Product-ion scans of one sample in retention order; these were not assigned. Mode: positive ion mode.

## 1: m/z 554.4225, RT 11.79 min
Large (>33%): 244.150, 321.210, 339.224, 357.230, 376.275, 376.777
Medium (8-33%): 131.001, 135.118, 223.052, 377.281

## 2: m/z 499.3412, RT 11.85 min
Large (>33%): 499.342
Medium (8-33%): 140.069
Small (<8%): 98.982, 141.070, 182.114, 192.028, 235.940, 330.169, 351.197, 481.327

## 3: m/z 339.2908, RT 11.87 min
Large (>33%): 131.000, 140.989, 143.000, 165.021, 170.995, 176.988, 185.013, 189.008, 203.009, 337.208

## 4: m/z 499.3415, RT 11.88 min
Large (>33%): 499.341
Medium (8-33%): 140.069, 482.337
Small (<8%): 92.010, 144.920, 233.157, 263.074, 332.192, 481.326, 483.333

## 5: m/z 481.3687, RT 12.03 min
Large (>33%): 481.366
Medium (8-33%): 124.073, 141.069, 156.004, 219.944, 269.166, 296.982, 397.312, 413.302, 479.276

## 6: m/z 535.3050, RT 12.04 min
Large (>33%): 535.304
Medium (8-33%): 109.104, 118.979, 207.107, 266.106, 287.138, 350.151, 351.294, 443.391, 533.381

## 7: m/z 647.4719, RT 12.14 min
Large (>33%): 647.471
Medium (8-33%): 155.010, 205.056, 283.140, 301.132, 306.279, 321.245, 327.232, 345.205, 358.269

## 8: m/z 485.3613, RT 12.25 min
Large (>33%): 483.384, 485.362
Medium (8-33%): 129.103, 162.117, 248.020, 292.260, 342.167, 370.291, 393.230, 447.056

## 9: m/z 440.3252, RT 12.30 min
Large (>33%): 440.327
Medium (8-33%): 158.034, 160.048, 160.992, 165.092, 176.044, 178.999, 305.282
Small (<8%): 161.130, 165.126

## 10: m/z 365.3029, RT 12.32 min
Large (>33%): 365.303
Medium (8-33%): 133.099, 143.002, 149.130, 161.132, 164.108, 188.008, 214.096, 283.210, 327.229

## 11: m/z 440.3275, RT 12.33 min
Large (>33%): 158.035, 440.329
Medium (8-33%): 165.131, 175.008, 176.044, 179.073, 305.284, 333.167, 335.180, 355.191

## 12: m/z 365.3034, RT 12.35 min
Large (>33%): 365.301
Medium (8-33%): 119.085, 130.968, 139.029, 149.131, 150.858, 239.058, 261.122, 320.237, 327.225

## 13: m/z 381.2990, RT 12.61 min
Large (>33%): 130.999, 169.015, 170.995, 174.990, 181.053, 184.986, 185.013, 189.006, 199.028, 381.295

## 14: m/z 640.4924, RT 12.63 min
Large (>33%): 290.176, 640.493
Medium (8-33%): 165.094, 262.179, 291.176, 325.154, 339.217, 343.224, 345.261, 429.370

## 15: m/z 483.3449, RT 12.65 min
Large (>33%): 319.258, 481.365, 483.341
Medium (8-33%): 172.123, 186.067, 227.106, 238.917, 260.006, 320.262, 335.992

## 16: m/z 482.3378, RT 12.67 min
Large (>33%): 482.337
Medium (8-33%): 186.065, 319.261, 320.264
Small (<8%): 145.104, 166.097, 187.072, 213.126, 322.994, 480.361

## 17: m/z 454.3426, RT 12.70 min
Large (>33%): 454.341
Medium (8-33%): 119.059, 151.070, 172.050, 185.009, 187.154, 213.092, 305.281, 372.198, 380.035

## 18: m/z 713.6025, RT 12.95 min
Large (>33%): 711.514, 713.599
Medium (8-33%): 142.985, 291.092, 306.277, 412.736, 417.718, 467.805, 666.526, 711.419

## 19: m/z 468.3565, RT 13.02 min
Large (>33%): 186.063, 468.357
Medium (8-33%): 187.078, 305.284, 306.292
Small (<8%): 127.096, 155.032, 279.111, 313.289, 466.293

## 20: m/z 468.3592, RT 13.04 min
Large (>33%): 468.358
Medium (8-33%): 186.065, 305.283
Small (<8%): 123.116, 167.086, 167.103, 172.115, 204.074, 209.103, 449.379

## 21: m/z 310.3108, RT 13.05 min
Large (>33%): 310.310
Medium (8-33%): 114.061, 173.076, 174.985
Small (<8%): 130.030, 132.993, 142.124, 142.140, 143.904, 295.046

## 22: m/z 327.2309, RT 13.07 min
Large (>33%): 327.232
Medium (8-33%): 78.009, 131.105, 228.892, 233.900, 280.065, 280.914, 287.091, 309.145, 325.214

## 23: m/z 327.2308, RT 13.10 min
Large (>33%): 327.230
Medium (8-33%): 105.075, 115.963, 135.117, 165.118, 202.871, 217.882, 261.900, 303.287, 325.218

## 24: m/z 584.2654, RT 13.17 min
Large (>33%): 299.141
Medium (8-33%): 286.132, 300.143

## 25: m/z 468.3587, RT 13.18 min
Large (>33%): 468.358
Medium (8-33%): 186.065, 305.280
Small (<8%): 165.092, 227.107, 259.926, 269.107, 465.322, 465.368, 466.538

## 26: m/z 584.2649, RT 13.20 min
Large (>33%): 299.141
Medium (8-33%): 286.132, 300.143

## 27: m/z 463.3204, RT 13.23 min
Large (>33%): 165.092, 463.316
Medium (8-33%): 158.993, 173.011, 183.041, 185.010, 343.197, 359.213, 395.225, 417.345

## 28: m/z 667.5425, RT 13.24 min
Large (>33%): 667.542
Medium (8-33%): 109.100, 233.161, 343.228, 599.424, 631.167, 633.204, 635.198, 665.528, 665.562

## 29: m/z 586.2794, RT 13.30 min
Large (>33%): 301.156
Medium (8-33%): 288.148, 299.140, 302.160

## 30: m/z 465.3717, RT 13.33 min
Large (>33%): 465.372
Medium (8-33%): 96.100, 123.138, 170.080, 173.016, 174.991, 212.083, 341.201, 342.310, 463.306

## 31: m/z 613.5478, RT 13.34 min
Large (>33%): 613.551
Medium (8-33%): 107.085, 311.139, 333.207, 337.239, 365.149, 595.486
Small (<8%): 245.151, 330.257, 594.225

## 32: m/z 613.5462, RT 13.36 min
Large (>33%): 613.547
Medium (8-33%): 77.029, 175.151, 232.251, 311.137, 313.151, 333.217, 371.815, 611.300, 611.417

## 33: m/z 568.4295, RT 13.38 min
Large (>33%): 119.085, 121.103, 133.101, 145.102, 157.103, 159.116, 173.132, 197.132, 223.145, 338.261

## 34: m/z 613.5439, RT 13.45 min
Large (>33%): 613.549
Medium (8-33%): 189.154, 253.203, 301.147, 321.238, 333.209, 335.217, 610.411, 611.417, 611.529

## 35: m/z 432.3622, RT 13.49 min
Large (>33%): 151.075, 164.084, 191.107
Medium (8-33%): 135.080, 137.059, 152.083, 177.093, 189.093, 192.109, 295.303

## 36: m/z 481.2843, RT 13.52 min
Large (>33%): 481.287
Medium (8-33%): 174.991, 191.186, 198.189, 284.825, 285.131, 294.814, 309.179, 314.067, 479.310

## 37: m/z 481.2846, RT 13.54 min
Large (>33%): 481.284
Medium (8-33%): 135.118, 136.074, 137.063, 165.095, 181.096, 189.032, 228.044, 387.257, 454.386

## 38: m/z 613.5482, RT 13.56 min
Large (>33%): 613.545
Medium (8-33%): 135.081, 149.130, 195.150, 314.155, 335.223, 349.880, 517.245, 609.434, 611.422

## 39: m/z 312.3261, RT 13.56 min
Large (>33%): 312.326
Medium (8-33%): 107.083, 116.108, 124.092, 155.109, 161.105, 172.123
Small (<8%): 147.081, 159.115, 217.120

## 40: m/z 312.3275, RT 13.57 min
Large (>33%): 312.327
Medium (8-33%): 116.107, 124.089, 140.996, 199.077, 224.114, 255.180, 256.265, 268.107, 310.317

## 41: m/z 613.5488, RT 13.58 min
Large (>33%): 613.547
Medium (8-33%): 148.120, 359.274, 539.394, 597.457
Small (<8%): 295.203, 335.216, 397.360, 456.499, 611.924

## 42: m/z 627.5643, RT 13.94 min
Large (>33%): 627.562
Medium (8-33%): 174.114, 190.912, 331.110, 343.235, 378.831, 404.300, 457.068, 624.381, 625.379

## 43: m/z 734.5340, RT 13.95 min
Large (>33%): 454.296, 734.533
Medium (8-33%): 117.091, 144.081, 202.086, 360.228, 455.294, 544.016, 732.522, 732.608

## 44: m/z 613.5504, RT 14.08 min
Large (>33%): 613.550
Medium (8-33%): 164.921
Small (<8%): 152.077, 161.085, 217.129, 337.178, 372.302, 386.281, 480.126, 611.576

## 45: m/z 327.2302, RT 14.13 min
Large (>33%): 327.230
Medium (8-33%): 165.116, 186.218, 192.872, 220.877, 233.901, 236.893, 238.875, 251.910, 325.213

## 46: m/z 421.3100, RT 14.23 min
Large (>33%): 365.248, 421.311
Medium (8-33%): 127.152, 146.983, 151.066, 153.055, 203.023, 366.243, 390.110, 419.282

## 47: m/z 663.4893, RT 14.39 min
Large (>33%): 663.492
Medium (8-33%): 158.993, 161.138, 326.295, 334.223, 402.264, 421.272, 422.276, 540.354, 576.452

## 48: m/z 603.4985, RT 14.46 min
Large (>33%): 603.495
Medium (8-33%): 295.132, 321.241, 322.250, 323.260, 325.255, 480.129
Small (<8%): 209.112, 319.228, 507.048

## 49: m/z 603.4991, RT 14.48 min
Large (>33%): 321.242, 603.495
Medium (8-33%): 140.972, 245.899, 319.225, 322.254, 323.263, 557.459, 601.442
Small (<8%): 343.282

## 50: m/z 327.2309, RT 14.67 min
Large (>33%): 327.231
Medium (8-33%): 115.965, 117.959, 123.121, 192.873, 210.885, 215.891, 216.890, 233.900, 243.885

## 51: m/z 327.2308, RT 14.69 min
Large (>33%): 327.230
Medium (8-33%): 192.871, 202.864, 210.884, 215.891, 217.881, 228.896, 238.878, 243.883, 325.216

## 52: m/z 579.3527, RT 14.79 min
Large (>33%): 579.350
Medium (8-33%): 142.938, 148.098, 164.921, 216.021, 253.253, 358.718, 406.334, 473.243, 577.479

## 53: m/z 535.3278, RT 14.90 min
Large (>33%): 535.327
Medium (8-33%): 170.062, 190.876, 215.116, 218.893, 235.205, 245.071, 350.290, 375.131, 533.419

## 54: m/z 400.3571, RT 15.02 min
Large (>33%): 400.360
Medium (8-33%): 156.039, 207.116, 284.254, 307.128, 325.223, 343.769, 345.171, 398.129, 398.340

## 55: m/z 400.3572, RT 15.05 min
Large (>33%): 400.360
Medium (8-33%): 132.996, 166.999, 232.139, 247.047, 284.257, 309.188, 340.364, 344.234, 398.346

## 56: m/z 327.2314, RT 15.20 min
Large (>33%): 327.232
Medium (8-33%): 202.873, 215.893, 217.884, 220.870, 228.896, 230.868, 233.899, 243.884, 261.896

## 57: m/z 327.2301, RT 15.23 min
Large (>33%): 220.871, 238.880, 327.231
Medium (8-33%): 115.963, 192.872, 215.890, 217.887, 233.898, 243.885, 325.210

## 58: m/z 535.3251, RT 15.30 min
Large (>33%): 535.326
Medium (8-33%): 127.145, 137.054, 215.134, 290.801, 303.236, 304.667, 486.441, 489.822, 533.334

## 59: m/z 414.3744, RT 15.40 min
Large (>33%): 414.374
Medium (8-33%): 116.052, 172.117, 187.064, 189.010, 212.234, 298.282, 384.271, 398.351, 410.998

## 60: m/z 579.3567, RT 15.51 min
Large (>33%): 579.350
Medium (8-33%): 155.008, 174.032, 271.025, 346.235, 349.204, 415.293, 488.402, 513.257, 532.776

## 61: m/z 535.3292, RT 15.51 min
Large (>33%): 535.325
Medium (8-33%): 132.987, 311.123, 331.197, 336.804, 363.792, 381.793, 431.101, 458.281, 532.932

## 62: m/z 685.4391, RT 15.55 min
Large (>33%): 685.437
Medium (8-33%): 279.912, 351.731, 367.028, 416.043, 447.285, 463.893, 553.337, 654.535, 683.443

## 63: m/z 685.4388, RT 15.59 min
Large (>33%): 685.438
Medium (8-33%): 238.076, 373.089, 438.266, 580.079, 585.381, 606.533, 634.306, 683.374, 683.445

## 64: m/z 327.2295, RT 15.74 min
Large (>33%): 327.230
Medium (8-33%): 115.963, 192.873, 210.886, 217.891, 230.866, 233.899, 243.886, 261.898, 325.212

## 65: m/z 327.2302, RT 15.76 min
Large (>33%): 327.231
Medium (8-33%): 115.964, 192.872, 210.887, 215.893, 217.883, 228.897, 230.864, 233.902, 262.898

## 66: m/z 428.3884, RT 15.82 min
Large (>33%): 428.390
Medium (8-33%): 151.147
Small (<8%): 112.990, 159.073, 167.032, 180.014, 192.017, 198.133, 412.208, 419.325

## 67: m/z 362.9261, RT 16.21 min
Large (>33%): 158.965, 226.953
Medium (8-33%): 90.978, 148.088, 153.066, 162.009, 182.898, 184.889, 361.190, 361.340

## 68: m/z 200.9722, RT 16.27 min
Large (>33%): 96.938, 114.949, 132.958, 155.975
Medium (8-33%): 97.943, 113.939, 115.966, 137.965, 141.934, 159.947

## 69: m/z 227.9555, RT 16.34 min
Large (>33%): 98.961, 99.969, 100.956, 101.965, 115.964, 116.971, 118.966, 126.966, 128.962
Medium (8-33%): 119.975

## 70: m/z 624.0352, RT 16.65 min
Large (>33%): 622.029
Medium (8-33%): 540.004
Small (<8%): 477.989, 558.013

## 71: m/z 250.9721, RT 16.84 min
Large (>33%): 115.959, 133.970
Medium (8-33%): 113.962, 164.982, 165.038, 167.008, 188.016, 189.031, 203.906, 208.987

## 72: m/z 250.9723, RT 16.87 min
Large (>33%): 115.959
Medium (8-33%): 113.964, 131.977, 133.970
Small (<8%): 105.070, 116.972, 133.994, 202.869, 230.898, 234.844

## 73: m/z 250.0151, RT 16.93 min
Large (>33%): 115.958
Medium (8-33%): 89.053, 113.962, 125.962, 133.968, 146.986, 164.916, 164.999, 176.135, 203.056

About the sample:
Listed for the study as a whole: Homo sapiens, Rattus norvegicus
MS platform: maXis
Preparation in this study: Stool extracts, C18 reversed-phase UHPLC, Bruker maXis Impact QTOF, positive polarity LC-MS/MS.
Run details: method: C18 RP-UHPLC, positive mode, Bruker maXis Impact; material: stool
Data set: Global Stool Dataset - C18-LC-MS/MS Positive polarity
